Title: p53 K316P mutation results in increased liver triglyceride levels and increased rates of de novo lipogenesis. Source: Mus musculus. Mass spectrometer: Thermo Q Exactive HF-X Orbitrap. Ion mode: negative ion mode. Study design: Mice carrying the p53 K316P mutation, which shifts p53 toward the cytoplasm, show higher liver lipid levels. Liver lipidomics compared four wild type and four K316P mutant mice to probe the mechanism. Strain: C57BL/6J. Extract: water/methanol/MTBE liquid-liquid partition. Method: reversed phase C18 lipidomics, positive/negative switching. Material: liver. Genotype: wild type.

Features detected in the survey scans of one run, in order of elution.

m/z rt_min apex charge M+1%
564.3453 3.42 3.9e5 - -
1598.9833 3.42 3.1e5 1 75
557.3214 3.42 3.0e5 - -
341.0038 3.42 1.5e5 - -
492.9904 3.42 1.5e5 - -
264.9908 3.42 1.3e5 - -
403.0004 3.42 9.1e4 - -
947.6118 3.45 4.1e5 - -
864.5391 3.45 1.8e5 - -
643.4832 3.45 1.7e5 - -
685.2547 3.45 1.6e5 - -
473.0042 3.45 1.5e5 - -
452.0373 3.45 1.4e5 - -
421.0101 3.45 1.2e5 - -
537.0175 3.45 1.2e5 - -
397.0107 3.45 1.1e5 - -
383.0138 3.47 1.3e5 - -
346.9940 3.47 1.0e5 - -
671.2689 3.49 8.6e5 1 43
698.2875 3.49 2.7e5 - -
980.6723 3.49 1.4e5 - -
318.9819 3.49 1.2e5 - -
1216.8309 3.49 1.2e5 - -
363.0066 3.49 1.1e5 - -
425.2586 3.49 1.1e5 - -
250.9944 3.49 8.9e4 - -
288.2928 3.52 3.3e5 - -
572.3849 3.52 2.0e5 - -
451.0015 3.52 1.0e5 - -
469.0106 3.54 1.3e5 - -
455.0139 3.54 1.2e5 - -
713.5095 3.54 9.9e4 - -
567.3504 3.56 9.9e5 1 20
391.0009 3.56 1.8e5 - -
864.5247 3.56 1.4e5 - -
680.0377 3.56 1.1e5 - -
356.9978 3.56 9.9e4 - -
395.0129 3.56 9.6e4 - -
520.2663 3.58 2.7e5 - -
552.2039 3.58 2.3e5 - -
257.0045 3.58 1.3e5 - -
417.0167 3.58 8.8e4 - -
268.9852 3.58 8.5e4 - -
463.0014 3.60 1.3e5 - -
344.9979 3.60 1.0e5 - -
340.9844 3.63 1.1e5 - -
387.0259 3.63 1.1e5 - -
352.9852 3.63 8.9e4 - -
585.2637 3.65 1.6e5 - -
370.9946 3.65 1.1e5 - -
336.9911 3.65 9.9e4 - -
482.9892 3.65 8.9e4 - -
437.0046 3.65 8.1e4 - -
863.5498 3.67 2.9e5 - -
254.9863 3.67 1.9e5 - -
578.2194 3.67 1.6e5 - -
465.0177 3.67 8.7e4 - -
338.9882 3.70 1.1e5 - -
484.3322 3.72 3.4e5 - -
553.3261 3.72 2.9e5 - -
843.0663 3.72 1.3e5 - -
350.9885 3.72 1.2e5 - -
861.6186 3.72 1.1e5 - -
347.0130 3.72 9.2e4 - -
439.0011 3.72 8.4e4 - -
863.5016 3.74 2.3e5 - -
279.1638 3.74 1.4e5 - -
473.2832 3.74 1.2e5 - -
376.9854 3.74 9.3e4 - -
387.0069 3.74 8.9e4 - -
592.3632 3.77 2.0e5 - -
546.2824 3.77 1.9e5 - -
284.0202 3.77 9.5e4 - -
268.9852 3.77 8.7e4 - -
348.9911 3.77 8.6e4 - -
259.0004 3.77 7.9e4 - -
342.9815 3.77 7.3e4 - -
864.5463 3.79 1.4e5 - -
298.9934 3.79 1.1e5 - -
513.0173 3.79 1.1e5 - -
318.9821 3.79 1.0e5 - -
416.9984 3.79 9.5e4 - -
292.9841 3.79 9.3e4 - -
464.9982 3.79 7.5e4 - -
1075.0736 3.82 1.0e5 - -
1800.1239 3.82 1.0e5 - -
497.0973 3.82 1.0e5 - -
291.0073 3.82 9.5e4 - -
305.0029 3.82 8.7e4 - -
500.0425 3.82 8.5e4 - -
377.0041 3.82 7.7e4 - -
343.0192 3.82 6.5e4 - -
537.0176 3.84 1.1e5 - -
423.0078 3.84 1.1e5 - -
278.9868 3.84 1.1e5 - -
519.0263 3.84 1.1e5 - -
354.2041 3.84 9.7e4 - -
351.0075 3.84 7.5e4 - -
478.1351 3.86 2.3e5 - -
489.2781 3.86 1.5e5 - -
595.2851 3.86 1.1e5 - -
418.9943 3.86 1.0e5 - -
360.9909 3.86 8.4e4 - -
350.1257 3.86 8.2e4 - -
397.0104 3.86 8.1e4 - -
444.9923 3.86 7.1e4 - -
479.0132 3.86 6.8e4 - -
606.4863 3.88 1.3e5 - -
216.9891 3.88 1.1e5 - -
269.0027 3.88 1.0e5 - -
542.0891 3.88 9.2e4 - -
435.0071 3.88 7.5e4 - -
495.3291 3.90 1.5e5 - -
621.2842 3.90 1.2e5 - -
331.0004 3.90 1.1e5 - -
405.0165 3.90 1.1e5 - -
324.9909 3.90 1.0e5 - -
686.4982 3.90 1.0e5 - -
456.9922 3.90 9.1e4 - -
480.1322 3.92 1.5e5 - -
487.0203 3.92 1.1e5 - -
296.9970 3.92 9.4e4 - -
501.0362 3.92 8.1e4 - -
863.5993 3.95 1.6e5 - -
475.0007 3.95 1.2e5 - -
401.0039 3.95 1.1e5 - -
454.0366 3.95 9.4e4 - -
526.3522 3.97 1.4e5 - -
297.2437 3.97 1.3e5 - -
312.9913 3.97 8.4e4 - -
400.9858 3.97 8.2e4 - -
387.0259 3.97 6.1e4 - -
863.5277 3.99 3.8e5 - -
466.3307 3.99 2.3e5 1 38
555.3505 3.99 1.5e5 - -
431.0132 3.99 1.1e5 - -
683.0439 3.99 8.7e4 - -
338.9880 3.99 7.9e4 - -
459.0076 3.99 7.5e4 - -
425.0043 3.99 7.0e4 - -
471.0253 3.99 6.5e4 - -
620.5020 4.01 1.5e5 - -
599.3211 4.04 1.1e6 1 33
408.9918 4.04 8.6e4 - -
437.0038 4.04 8.0e4 - -
554.3471 4.06 5.3e5 - -
494.3257 4.06 4.8e5 - -
415.0013 4.06 1.1e5 - -
392.9976 4.06 1.1e5 - -
861.6010 4.06 9.6e4 - -
473.0041 4.06 9.4e4 - -
348.9907 4.06 9.1e4 - -
449.0048 4.06 6.6e4 - -
436.2834 4.08 2.4e5 - -
481.0113 4.08 1.0e5 - -
525.0174 4.08 9.9e4 - -
437.0230 4.08 7.1e4 - -
316.9843 4.10 1.3e5 - -
302.0308 4.10 1.2e5 - -
350.9887 4.13 1.0e5 - -
1198.8190 4.15 1.2e5 - -
320.9973 4.15 9.6e4 - -
512.9981 4.15 8.7e4 - -
240.9897 4.15 8.0e4 - -
433.0103 4.15 7.7e4 - -
248.9959 4.15 7.5e4 - -
328.9845 4.15 7.3e4 - -
232.9842 4.15 7.2e4 - -
862.5835 4.16 2.8e5 - -
845.0741 4.16 1.5e5 - -
1799.1166 4.16 1.2e5 - -
498.0423 4.16 9.6e4 - -
447.0076 4.16 8.8e4 - -
343.0000 4.16 7.7e4 - -
334.9944 4.16 7.3e4 - -
542.0892 4.19 1.2e5 - -
326.9885 4.19 8.6e4 - -
354.2041 4.19 8.5e4 - -
471.0077 4.19 8.3e4 - -
524.3004 4.19 8.1e4 - -
367.0003 4.19 7.4e4 - -
382.9952 4.19 6.9e4 - -
862.6363 4.21 1.8e5 - -
862.5264 4.21 1.3e5 - -
653.5126 4.21 1.0e5 - -
360.9910 4.21 9.2e4 - -
283.0006 4.21 8.6e4 - -
262.9946 4.21 8.2e4 - -
1228.8302 4.21 7.9e4 - -
438.2997 4.23 2.4e5 - -
295.2282 4.23 8.7e4 - -
466.2943 4.26 1.6e5 - -
288.9914 4.26 7.6e4 - -
218.9878 4.28 8.4e4 - -
356.9978 4.30 1.2e5 - -
389.0047 4.30 8.5e4 - -
327.2334 4.33 5.4e5 1 22
322.9935 4.33 1.4e5 - -
514.9953 4.33 8.6e4 - -
453.1069 4.35 1.1e5 - -
353.0041 4.35 1.0e5 - -
483.0081 4.35 9.9e4 - -
473.0046 4.35 9.5e4 - -
372.9916 4.35 8.6e4 - -
463.0012 4.35 7.0e4 - -
218.7469 4.37 1.1e5 - -
505.0112 4.37 9.1e4 - -
381.0163 4.37 7.7e4 - -
296.9971 4.39 1.3e5 - -
1265.9821 4.39 1.1e5 - -
499.0020 4.39 8.7e4 - -
298.9942 4.39 8.1e4 - -
396.9916 4.39 7.8e4 - -
232.9843 4.39 7.0e4 - -
1800.1201 4.41 1.0e5 - -
449.0056 4.41 9.9e4 - -
452.9983 4.41 9.9e4 - -
487.0013 4.41 9.3e4 - -
395.0130 4.41 9.1e4 - -
433.0108 4.41 8.3e4 - -
258.0208 4.43 1.8e5 - -
331.0219 4.43 1.3e5 - -
204.9891 4.43 1.2e5 - -
509.0044 4.43 7.9e4 - -
323.0136 4.43 7.8e4 - -
276.9914 4.43 7.8e4 - -
309.2803 4.45 1.2e5 - -
432.9921 4.45 1.0e5 - -
469.0293 4.45 1.0e5 - -
468.9927 4.45 7.7e4 - -
399.0075 4.45 7.6e4 - -
1217.8329 4.47 1.0e5 - -
418.9947 4.47 1.0e5 - -
455.0144 4.47 9.7e4 - -
326.9887 4.47 8.0e4 - -
862.6244 4.50 3.3e5 - -
442.9951 4.50 9.1e4 - -
408.9922 4.50 8.5e4 - -
320.9978 4.50 7.9e4 - -
397.0105 4.50 7.1e4 - -
308.9976 4.52 1.1e5 - -
401.0041 4.52 1.0e5 - -
347.0129 4.52 1.0e5 - -
452.0374 4.54 1.1e5 - -
807.6234 4.56 1.7e5 - -
558.3350 4.59 3.2e5 - -
431.1033 4.59 2.6e5 - -
627.4884 4.59 2.3e5 - -
442.2564 4.59 2.2e5 - -
409.2636 4.59 1.9e5 - -
440.9992 4.59 1.6e5 - -
242.9864 4.59 1.5e5 - -
1185.8370 4.59 1.4e5 - -
403.0010 4.59 1.2e5 - -
413.0047 4.59 1.2e5 - -
637.3543 4.61 2.6e5 - -
313.1648 4.61 2.6e5 - -
893.0420 4.61 2.1e5 - -
492.9916 4.61 1.1e5 - -
297.1532 4.64 1.3e6 1 18
429.1061 4.64 4.4e5 - -
398.2304 4.64 3.2e5 - -
669.5071 4.64 2.8e5 - -
422.2304 4.64 2.6e5 - -
218.7484 4.64 2.5e5 - -
909.0371 4.64 2.0e5 - -
609.2701 4.64 1.7e5 - -
439.1350 4.66 4.2e5 - -
307.1951 4.66 3.1e5 - -
295.1752 4.66 2.6e5 - -
338.2092 4.66 2.3e5 - -
659.4786 4.66 1.7e5 - -
425.2587 4.68 5.4e5 - -
310.1778 4.68 5.2e5 - -
354.2043 4.68 4.2e5 - -
529.3058 4.68 3.8e5 - -
658.5275 4.68 3.6e5 - -
365.1644 4.68 3.5e5 - -
768.6016 4.68 3.0e5 - -
704.3370 4.68 3.0e5 - -
790.6335 4.68 2.6e5 - -
327.1806 4.68 2.1e5 - -
507.3152 4.68 2.1e5 - -
351.2212 4.68 1.7e5 - -
417.2113 4.68 1.4e5 - -
636.3505 4.71 9.5e5 - -
1615.0903 4.71 7.8e5 1 92
1227.7010 4.71 5.4e5 1 61
608.2669 4.71 5.3e5 - -
485.2795 4.71 5.2e5 1 29
736.2757 4.71 4.4e5 - -
668.2885 4.71 3.2e5 - -
1683.0765 4.71 3.0e5 1 93
297.2438 4.71 2.8e5 - -
1259.6384 4.71 2.7e5 - -
1191.6506 4.71 2.6e5 - -
792.6484 4.71 2.3e5 - -
653.2642 4.71 2.3e5 - -
367.2165 4.71 2.2e5 - -
513.3107 4.71 2.1e5 - -
341.1092 4.71 1.8e5 - -
265.2261 4.71 1.7e5 - -
430.9948 4.71 1.6e5 - -
337.2059 4.73 1.3e6 - -
421.2271 4.73 8.4e5 - -
441.2533 4.73 7.6e5 - -
1159.7139 4.73 7.5e5 1 67
242.1762 4.73 5.4e5 - -
218.7531 4.73 4.4e5 - -
637.5174 4.73 3.4e5 - -
863.5042 4.73 3.0e5 - -
573.3320 4.73 2.6e5 - -
435.3596 4.73 2.6e5 - -
568.1147 4.73 2.4e5 - -
508.1304 4.73 2.1e5 - -
713.2858 4.73 2.0e5 - -
617.3586 4.73 1.7e5 - -
405.0166 4.73 1.2e5 - -
257.0044 4.73 1.1e5 - -
381.2322 4.75 9.5e5 1 20
329.2489 4.75 7.6e5 - -
473.2832 4.75 7.2e5 1 34
279.1639 4.75 6.6e5 - -
639.5328 4.75 5.6e5 1 39
323.1901 4.75 4.0e5 - -
782.6173 4.75 3.6e5 - -
469.2845 4.75 3.6e5 - -
509.2888 4.75 3.2e5 - -
365.2371 4.75 3.1e5 - -
653.5125 4.75 2.7e5 - -
804.2634 4.75 2.5e5 - -
355.1958 4.75 1.8e5 - -
216.9892 4.75 1.7e5 - -
432.9913 4.75 1.3e5 - -
1003.6741 4.78 4.9e5 1 47
862.6081 4.78 3.8e5 1 32
279.2333 4.78 3.5e5 - -
594.3788 4.78 3.4e5 - -
534.3570 4.78 2.8e5 - -
780.6046 4.78 2.6e5 1 75
395.2475 4.78 1.9e5 - -
435.0237 4.78 1.8e5 - -
291.0076 4.78 9.9e4 - -
832.4774 4.80 1.0e6 1 48
807.6238 4.83 2.6e5 - -
654.5084 4.83 1.5e5 - -
648.4995 4.83 1.2e5 - -
766.5883 4.85 1.0e5 - -
396.2186 4.88 9.7e5 - -
453.3042 4.88 1.4e5 - -
304.9840 4.88 1.3e5 - -
264.9909 4.88 1.2e5 - -
356.9980 4.88 1.2e5 - -
645.5001 4.88 1.2e5 - -
324.9914 4.88 9.2e4 - -
310.9938 4.88 8.3e4 - -
629.5047 4.90 5.2e5 - -
437.0234 4.90 1.2e5 - -
268.9856 4.90 9.7e4 - -
477.0170 4.90 9.2e4 - -
656.5245 4.92 2.8e5 - -
863.5526 4.92 2.7e5 - -
538.2693 4.92 2.0e5 - -
631.5035 4.92 1.8e5 - -
616.2852 4.92 1.6e5 - -
331.0216 4.92 1.3e5 - -
579.2276 4.92 1.2e5 - -
485.0045 4.92 1.2e5 - -
684.2734 4.92 1.1e5 - -
648.2234 4.92 1.0e5 - -
557.3373 4.92 1.0e5 - -
463.0020 4.92 9.7e4 - -
353.0041 4.92 9.2e4 - -
288.9913 4.92 8.9e4 - -
548.2986 4.95 8.0e5 1 29
580.2354 4.95 5.1e5 1 27
460.3478 4.95 2.6e5 - -
407.1033 4.95 2.1e5 - -
338.9885 4.95 1.2e5 - -
363.0065 4.95 1.1e5 - -
389.0045 4.95 9.7e4 - -
1228.8312 4.95 9.0e4 - -
449.3759 4.97 3.3e5 - -
405.1065 4.97 2.7e5 - -
809.6395 4.97 1.6e5 - -
525.0178 4.97 1.2e5 - -
250.9361 4.97 1.0e5 - -
377.0040 4.97 9.3e4 - -
506.3260 5.00 2.4e5 - -
668.4869 5.00 9.5e4 - -
283.0010 5.00 9.1e4 - -
451.0196 5.00 8.7e4 - -
441.2039 5.02 1.3e6 1 25
368.9979 5.02 1.2e5 - -
1075.0747 5.02 1.2e5 - -
473.0043 5.02 1.0e5 - -
418.9948 5.02 9.7e4 - -
421.0109 5.02 9.6e4 - -
319.0003 5.02 7.7e4 - -
439.0020 5.02 7.0e4 - -
